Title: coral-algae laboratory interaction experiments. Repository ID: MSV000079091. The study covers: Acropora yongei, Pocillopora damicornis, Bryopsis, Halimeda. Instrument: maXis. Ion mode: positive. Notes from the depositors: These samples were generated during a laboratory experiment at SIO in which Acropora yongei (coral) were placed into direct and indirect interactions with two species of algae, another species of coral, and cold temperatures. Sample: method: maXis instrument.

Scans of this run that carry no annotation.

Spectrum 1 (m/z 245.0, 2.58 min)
pico 125.9 intens. 526; pico 135.9 intens. 473; pico 155.9 intens. 547; pico 156.6 intens. 494; pico 162.0 intens. 463; pico 165.9 intens. 442; pico 167.0 intens. 410; pico 167.4 intens. 421; pico 170.0 intens. 694; pico 176.9 intens. 599; pico 177.4 intens. 610; pico 177.4 intens. 442; pico 177.9 intens. 431; pico 177.9 intens. 473; pico 178.9 intens. 526; pico 182.9 intens. 599; pico 184.5 intens. 579; pico 185.0 intens. 631; pico 185.4 intens. 473; pico 185.9 intens. 957; pico 186.9 intens. 484; pico 187.4 intens. 484; pico 192.0 intens. 505; pico 193.9 intens. 484; pico 194.4 intens. 536; pico 194.9 intens. 526; pico 196.9 intens. 494; pico 199.9 intens. 536; pico 200.9 intens. 694; pico 203.9 intens. 967; pico 208.9 intens. 463; pico 213.4 intens. 526; pico 216.9 intens. 999; pico 221.9 intens. 536; pico 225.9 intens. 526; pico 231.9 intens. 715

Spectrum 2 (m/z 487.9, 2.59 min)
pico 144.0 intens. 365; pico 253.5 intens. 432; pico 295.5 intens. 350; pico 314.9 intens. 589; pico 319.0 intens. 350; pico 320.9 intens. 373; pico 323.9 intens. 358; pico 328.9 intens. 365; pico 331.8 intens. 373; pico 332.9 intens. 924; pico 336.9 intens. 350; pico 341.9 intens. 350; pico 342.9 intens. 440; pico 350.0 intens. 500; pico 350.9 intens. 395; pico 368.9 intens. 559; pico 374.9 intens. 410; pico 379.8 intens. 418; pico 382.2 intens. 373; pico 386.8 intens. 380; pico 392.8 intens. 768; pico 394.8 intens. 455; pico 396.8 intens. 418; pico 397.4 intens. 388; pico 407.4 intens. 447; pico 409.8 intens. 500; pico 410.9 intens. 999; pico 412.9 intens. 515; pico 416.3 intens. 410; pico 425.8 intens. 380; pico 428.8 intens. 879; pico 431.3 intens. 485; pico 435.5 intens. 425; pico 446.8 intens. 500; pico 446.9 intens. 872; pico 447.8 intens. 403

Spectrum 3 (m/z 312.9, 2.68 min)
pico 112.5 intens. 158; pico 125.0 intens. 144; pico 140.9 intens. 153; pico 187.0 intens. 144; pico 196.4 intens. 173; pico 198.9 intens. 153; pico 213.9 intens. 144; pico 214.9 intens. 147; pico 217.9 intens. 179; pico 222.9 intens. 179; pico 224.9 intens. 155; pico 231.9 intens. 196; pico 233.4 intens. 150; pico 234.4 intens. 155; pico 237.9 intens. 184; pico 243.9 intens. 147; pico 244.4 intens. 155; pico 246.9 intens. 150; pico 252.0 intens. 155; pico 253.4 intens. 153; pico 258.9 intens. 999; pico 259.0 intens. 158; pico 259.9 intens. 230; pico 260.9 intens. 403; pico 263.4 intens. 153; pico 276.9 intens. 688; pico 278.9 intens. 196; pico 279.9 intens. 164; pico 282.9 intens. 164; pico 283.9 intens. 147; pico 286.9 intens. 348; pico 289.4 intens. 153; pico 291.9 intens. 230; pico 292.9 intens. 158; pico 294.9 intens. 463; pico 304.9 intens. 173

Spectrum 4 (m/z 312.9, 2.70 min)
pico 129.1 intens. 166; pico 135.1 intens. 182; pico 159.0 intens. 157; pico 185.0 intens. 170; pico 186.9 intens. 163; pico 213.0 intens. 166; pico 214.9 intens. 151; pico 215.9 intens. 179; pico 216.9 intens. 157; pico 218.9 intens. 201; pico 226.9 intens. 151; pico 231.9 intens. 166; pico 232.9 intens. 163; pico 237.4 intens. 179; pico 237.9 intens. 151; pico 243.9 intens. 157; pico 246.4 intens. 179; pico 252.9 intens. 173; pico 254.9 intens. 273; pico 255.9 intens. 182; pico 256.9 intens. 179; pico 257.4 intens. 185; pico 258.9 intens. 757; pico 260.9 intens. 267; pico 263.9 intens. 170; pico 270.4 intens. 182; pico 276.9 intens. 999; pico 277.0 intens. 151; pico 277.9 intens. 324; pico 286.9 intens. 217; pico 292.4 intens. 154; pico 294.9 intens. 408; pico 295.2 intens. 151; pico 295.9 intens. 151; pico 296.9 intens. 248; pico 310.9 intens. 160

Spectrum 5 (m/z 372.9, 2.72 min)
pico 46.0 intens. 315; pico 135.0 intens. 445; pico 165.1 intens. 266; pico 195.4 intens. 261; pico 212.9 intens. 261; pico 227.0 intens. 304; pico 233.9 intens. 277; pico 240.4 intens. 315; pico 242.9 intens. 266; pico 247.9 intens. 396; pico 255.9 intens. 261; pico 265.1 intens. 310; pico 269.9 intens. 548; pico 272.9 intens. 277; pico 275.3 intens. 288; pico 276.9 intens. 337; pico 287.3 intens. 315; pico 298.9 intens. 304; pico 304.4 intens. 293; pico 312.8 intens. 320; pico 316.9 intens. 510; pico 318.9 intens. 999; pico 319.9 intens. 489; pico 320.8 intens. 310; pico 320.9 intens. 277; pico 329.9 intens. 288; pico 329.9 intens. 310; pico 331.1 intens. 277; pico 333.9 intens. 282; pico 336.9 intens. 815; pico 338.9 intens. 326; pico 341.9 intens. 299; pico 348.9 intens. 282; pico 354.9 intens. 461; pico 355.9 intens. 586; pico 372.9 intens. 288

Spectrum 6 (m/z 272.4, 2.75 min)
pico 77.6 intens. 438; pico 99.0 intens. 429; pico 102.0 intens. 438; pico 126.0 intens. 429; pico 140.9 intens. 396; pico 145.9 intens. 479; pico 156.9 intens. 454; pico 164.9 intens. 405; pico 170.9 intens. 561; pico 194.9 intens. 462; pico 198.9 intens. 776; pico 203.9 intens. 396; pico 208.9 intens. 421; pico 213.4 intens. 454; pico 214.1 intens. 487; pico 214.9 intens. 520; pico 215.9 intens. 405; pico 216.9 intens. 999; pico 220.9 intens. 429; pico 222.9 intens. 405; pico 224.9 intens. 421; pico 224.9 intens. 413; pico 225.4 intens. 413; pico 225.9 intens. 396; pico 229.1 intens. 396; pico 230.9 intens. 438; pico 231.4 intens. 595; pico 232.9 intens. 438; pico 232.9 intens. 537; pico 233.9 intens. 396; pico 239.9 intens. 545; pico 242.9 intens. 429; pico 251.9 intens. 405; pico 252.9 intens. 454; pico 261.9 intens. 405; pico 268.9 intens. 405

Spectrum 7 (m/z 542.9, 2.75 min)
pico 257.0 intens. 531; pico 263.1 intens. 444; pico 302.5 intens. 436; pico 312.5 intens. 396; pico 323.9 intens. 452; pico 330.5 intens. 975; pico 334.2 intens. 380; pico 348.5 intens. 389; pico 351.8 intens. 412; pico 362.7 intens. 428; pico 367.5 intens. 658; pico 368.5 intens. 571; pico 368.9 intens. 389; pico 370.9 intens. 468; pico 382.9 intens. 380; pico 386.5 intens. 793; pico 392.8 intens. 444; pico 394.9 intens. 396; pico 395.5 intens. 682; pico 402.3 intens. 452; pico 410.8 intens. 634; pico 416.3 intens. 389; pico 424.5 intens. 444; pico 425.0 intens. 468; pico 428.9 intens. 999; pico 428.9 intens. 420; pico 429.9 intens. 420; pico 442.5 intens. 563; pico 446.9 intens. 452; pico 451.5 intens. 436; pico 452.8 intens. 380; pico 468.8 intens. 404; pico 483.1 intens. 380; pico 498.5 intens. 389; pico 498.5 intens. 460; pico 527.9 intens. 563

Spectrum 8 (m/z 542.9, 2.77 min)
pico 112.1 intens. 380; pico 151.0 intens. 866; pico 165.8 intens. 406; pico 244.5 intens. 346; pico 265.5 intens. 406; pico 312.0 intens. 333; pico 313.0 intens. 340; pico 320.5 intens. 366; pico 321.5 intens. 360; pico 330.5 intens. 500; pico 336.9 intens. 320; pico 339.5 intens. 839; pico 350.9 intens. 333; pico 368.5 intens. 393; pico 386.5 intens. 853; pico 386.5 intens. 526; pico 392.8 intens. 506; pico 395.5 intens. 779; pico 407.0 intens. 360; pico 409.3 intens. 340; pico 410.8 intens. 999; pico 411.8 intens. 413; pico 414.8 intens. 333; pico 428.9 intens. 460; pico 433.5 intens. 659; pico 439.3 intens. 360; pico 442.5 intens. 639; pico 443.2 intens. 326; pico 444.8 intens. 326; pico 446.8 intens. 353; pico 451.5 intens. 426; pico 454.0 intens. 360; pico 460.2 intens. 373; pico 464.9 intens. 333; pico 467.8 intens. 426; pico 498.5 intens. 440

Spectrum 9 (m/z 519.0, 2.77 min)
pico 136.1 intens. 314; pico 220.1 intens. 358; pico 269.1 intens. 295; pico 274.8 intens. 302; pico 275.9 intens. 352; pico 284.9 intens. 327; pico 306.9 intens. 339; pico 330.5 intens. 402; pico 341.4 intens. 320; pico 364.9 intens. 327; pico 367.5 intens. 383; pico 368.5 intens. 364; pico 377.5 intens. 408; pico 386.5 intens. 320; pico 387.0 intens. 295; pico 395.5 intens. 364; pico 396.9 intens. 352; pico 397.9 intens. 327; pico 401.4 intens. 364; pico 409.3 intens. 333; pico 415.0 intens. 320; pico 418.3 intens. 333; pico 423.5 intens. 396; pico 429.8 intens. 358; pico 433.4 intens. 339; pico 433.5 intens. 408; pico 438.9 intens. 415; pico 442.5 intens. 999; pico 451.5 intens. 364; pico 451.5 intens. 735; pico 452.0 intens. 358; pico 464.9 intens. 308; pico 480.5 intens. 320; pico 498.5 intens. 873; pico 499.0 intens. 314; pico 499.0 intens. 377

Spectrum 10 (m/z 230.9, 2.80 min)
pico 48.6 intens. 253; pico 95.1 intens. 323; pico 107.0 intens. 311; pico 116.9 intens. 329; pico 125.6 intens. 264; pico 132.9 intens. 259; pico 139.9 intens. 323; pico 140.9 intens. 441; pico 146.9 intens. 323; pico 147.0 intens. 253; pico 155.9 intens. 353; pico 156.4 intens. 253; pico 158.9 intens. 999; pico 163.9 intens. 288; pico 164.9 intens. 388; pico 165.9 intens. 282; pico 172.4 intens. 276; pico 173.9 intens. 282; pico 174.9 intens. 259; pico 176.9 intens. 370; pico 177.9 intens. 259; pico 181.4 intens. 376; pico 182.9 intens. 370; pico 183.9 intens. 276; pico 185.9 intens. 282; pico 186.4 intens. 264; pico 192.0 intens. 270; pico 194.9 intens. 752; pico 194.9 intens. 359; pico 199.9 intens. 294; pico 201.0 intens. 282; pico 201.9 intens. 288; pico 203.9 intens. 359; pico 212.1 intens. 317; pico 212.9 intens. 347; pico 221.9 intens. 494

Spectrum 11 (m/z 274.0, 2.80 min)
pico 116.9 intens. 451; pico 134.9 intens. 389; pico 140.9 intens. 324; pico 151.2 intens. 176; pico 158.9 intens. 255; pico 164.9 intens. 210; pico 173.9 intens. 165; pico 176.9 intens. 172; pico 176.9 intens. 186; pico 180.9 intens. 334; pico 182.4 intens. 183; pico 183.9 intens. 176; pico 184.9 intens. 172; pico 186.9 intens. 179; pico 194.9 intens. 176; pico 195.9 intens. 186; pico 198.9 intens. 190; pico 198.9 intens. 999; pico 201.0 intens. 238; pico 202.4 intens. 210; pico 207.9 intens. 179; pico 211.4 intens. 196; pico 216.9 intens. 176; pico 216.9 intens. 837; pico 219.9 intens. 186; pico 222.4 intens. 176; pico 224.9 intens. 190; pico 232.4 intens. 172; pico 234.9 intens. 190; pico 235.0 intens. 909; pico 235.9 intens. 190; pico 251.9 intens. 186; pico 252.9 intens. 183; pico 260.9 intens. 196; pico 261.4 intens. 224; pico 261.9 intens. 183

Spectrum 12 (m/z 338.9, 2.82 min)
pico 136.1 intens. 475; pico 174.9 intens. 393; pico 206.9 intens. 393; pico 224.9 intens. 441; pico 225.9 intens. 358; pico 226.4 intens. 372; pico 238.4 intens. 427; pico 242.9 intens. 358; pico 243.9 intens. 351; pico 244.9 intens. 448; pico 245.9 intens. 393; pico 251.9 intens. 393; pico 254.5 intens. 358; pico 255.4 intens. 475; pico 260.9 intens. 682; pico 262.9 intens. 351; pico 263.9 intens. 393; pico 266.9 intens. 427; pico 270.9 intens. 448; pico 275.5 intens. 386; pico 276.9 intens. 441; pico 277.4 intens. 351; pico 278.7 intens. 407; pico 278.9 intens. 427; pico 281.5 intens. 503; pico 281.9 intens. 434; pico 282.9 intens. 489; pico 285.9 intens. 351; pico 287.0 intens. 351; pico 290.4 intens. 420; pico 290.9 intens. 999; pico 294.9 intens. 365; pico 295.2 intens. 565; pico 299.9 intens. 420; pico 304.9 intens. 407; pico 336.4 intens. 351
